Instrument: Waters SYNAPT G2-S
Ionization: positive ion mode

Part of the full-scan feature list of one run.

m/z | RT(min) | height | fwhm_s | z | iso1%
686.204 | 13.64 | 6.0e2 | 5 | - | -
586.250 | 13.64 | 5.8e2 | 9 | - | -
595.261 | 13.65 | 6.9e2 | 10 | - | -
706.338 | 13.65 | 6.4e2 | 3 | - | -
647.305 | 13.65 | 6.2e2 | 18 | - | -
251.041 | 13.65 | 4.7e2 | 12 | - | -
843.390 | 13.66 | 7.4e2 | 26 | - | -
643.281 | 13.66 | 7.4e2 | 4 | - | -
561.196 | 13.66 | 4.8e2 | 4 | - | -
166.086 | 13.66 | 4.5e2 | 6 | - | -
485.202 | 13.66 | 7.9e2 | 6 | - | -
675.324 | 13.66 | 5.9e2 | 5 | - | -
907.257 | 13.66 | 5.5e2 | 4 | - | -
785.351 | 13.66 | 4.9e2 | 4 | - | -
547.247 | 13.67 | 6.2e2 | 6 | - | -
363.159 | 13.67 | 6.1e2 | 21 | - | -
434.197 | 13.67 | 6.0e2 | 30 | - | -
581.291 | 13.67 | 6.0e2 | 21 | - | -
824.417 | 13.67 | 5.8e2 | 4 | - | -
454.158 | 13.67 | 5.4e2 | 16 | - | -
671.326 | 13.67 | 5.1e2 | 7 | - | -
560.237 | 13.68 | 9.3e2 | 3 | - | -
329.102 | 13.68 | 6.7e2 | 4 | - | -
338.144 | 13.68 | 4.9e2 | 18 | - | -
447.138 | 13.69 | 5.3e2 | 7 | - | -
297.143 | 13.69 | 5.1e2 | 3 | - | -
356.113 | 13.69 | 9.3e2 | 3 | - | -
503.217 | 13.69 | 7.2e2 | 6 | - | -
523.243 | 13.69 | 7.2e2 | 13 | - | -
686.247 | 13.69 | 7.2e2 | 4 | - | -
676.312 | 13.69 | 6.5e2 | 6 | - | -
786.349 | 13.69 | 5.7e2 | 8 | - | -
591.280 | 13.69 | 5.5e2 | 11 | - | -
589.209 | 13.70 | 5.8e2 | 18 | - | -
582.273 | 13.70 | 5.7e2 | 9 | - | -
520.239 | 13.70 | 4.5e2 | 6 | - | -
537.263 | 13.70 | 6.6e2 | 7 | - | -
599.791 | 13.70 | 6.3e2 | 26 | - | -
757.281 | 13.70 | 6.3e2 | 14 | - | -
418.167 | 13.70 | 5.7e2 | 3 | - | -
616.260 | 13.71 | 7.6e2 | 14 | - | -
431.163 | 13.71 | 6.1e2 | 11 | - | -
790.363 | 13.71 | 5.8e2 | 10 | - | -
158.951 | 13.71 | 5.6e2 | 20 | - | -
597.310 | 13.71 | 5.6e2 | 2 | - | -
574.254 | 13.71 | 5.5e2 | 8 | - | -
328.120 | 13.71 | 5.0e2 | 27 | - | -
644.279 | 13.72 | 8.0e2 | 8 | - | -
586.254 | 13.72 | 7.7e2 | 10 | - | -
702.321 | 13.72 | 7.2e2 | 34 | - | -
648.301 | 13.72 | 5.3e2 | 4 | - | -
670.264 | 13.72 | 5.2e2 | 4 | - | -
472.174 | 13.72 | 5.2e2 | 12 | - | -
671.274 | 13.72 | 4.6e2 | 4 | - | -
613.251 | 13.72 | 6.0e2 | 11 | - | -
556.253 | 13.72 | 5.9e2 | 3 | - | -
364.145 | 13.72 | 5.7e2 | 6 | - | -
542.216 | 13.72 | 5.7e2 | 4 | - | -
470.135 | 13.72 | 5.2e2 | 28 | - | -
574.243 | 13.72 | 5.0e2 | 5 | - | -
546.208 | 13.72 | 4.8e2 | 7 | - | -
474.186 | 13.73 | 6.8e2 | 24 | - | -
785.347 | 13.73 | 5.6e2 | 2 | - | -
676.321 | 13.73 | 5.6e2 | 4 | - | -
504.200 | 13.73 | 5.1e2 | 5 | - | -
534.240 | 13.73 | 4.6e2 | 7 | - | -
457.160 | 13.73 | 4.5e2 | 8 | - | -
557.236 | 13.74 | 8.0e2 | 7 | - | -
261.078 | 13.74 | 6.0e2 | 19 | - | -
378.164 | 13.74 | 5.9e2 | 6 | - | -
546.396 | 13.74 | 5.6e2 | 6 | - | -
242.284 | 13.74 | 5.1e2 | 15 | - | -
183.193 | 13.74 | 4.8e2 | 7 | - | -
374.126 | 13.74 | 4.7e2 | 3 | - | -
813.350 | 13.74 | 4.6e2 | 4 | - | -
491.218 | 13.76 | 6.5e2 | 14 | - | -
374.341 | 13.76 | 4.5e2 | 7 | - | -
686.200 | 13.76 | 8.7e2 | 42 | - | -
719.335 | 13.76 | 7.4e2 | 7 | - | -
233.046 | 13.76 | 5.8e2 | 6 | - | -
578.281 | 13.76 | 5.3e2 | 5 | - | -
627.286 | 13.76 | 5.1e2 | 4 | - | -
715.314 | 13.77 | 8.3e2 | 5 | - | -
843.396 | 13.77 | 7.3e2 | 4 | - | -
758.334 | 13.77 | 6.5e2 | 14 | - | -
324.156 | 13.77 | 6.5e2 | 7 | - | -
746.354 | 13.77 | 5.8e2 | 12 | - | -
682.354 | 13.77 | 4.5e2 | 11 | - | -
528.198 | 13.79 | 7.8e2 | 31 | - | -
524.225 | 13.79 | 7.3e2 | 13 | - | -
631.280 | 13.79 | 6.8e2 | 11 | - | -
236.091 | 13.79 | 5.6e2 | 31 | - | -
662.309 | 13.79 | 5.4e2 | 5 | - | -
180.103 | 13.80 | 7.0e2 | 5 | - | -
347.133 | 13.80 | 5.3e2 | 6 | - | -
660.251 | 13.80 | 5.0e2 | 7 | - | -
647.308 | 13.81 | 7.2e2 | 4 | - | -
698.319 | 13.81 | 6.6e2 | 14 | - | -
772.342 | 13.81 | 6.4e2 | 4 | - | -
493.227 | 13.81 | 6.3e2 | 2 | - | -
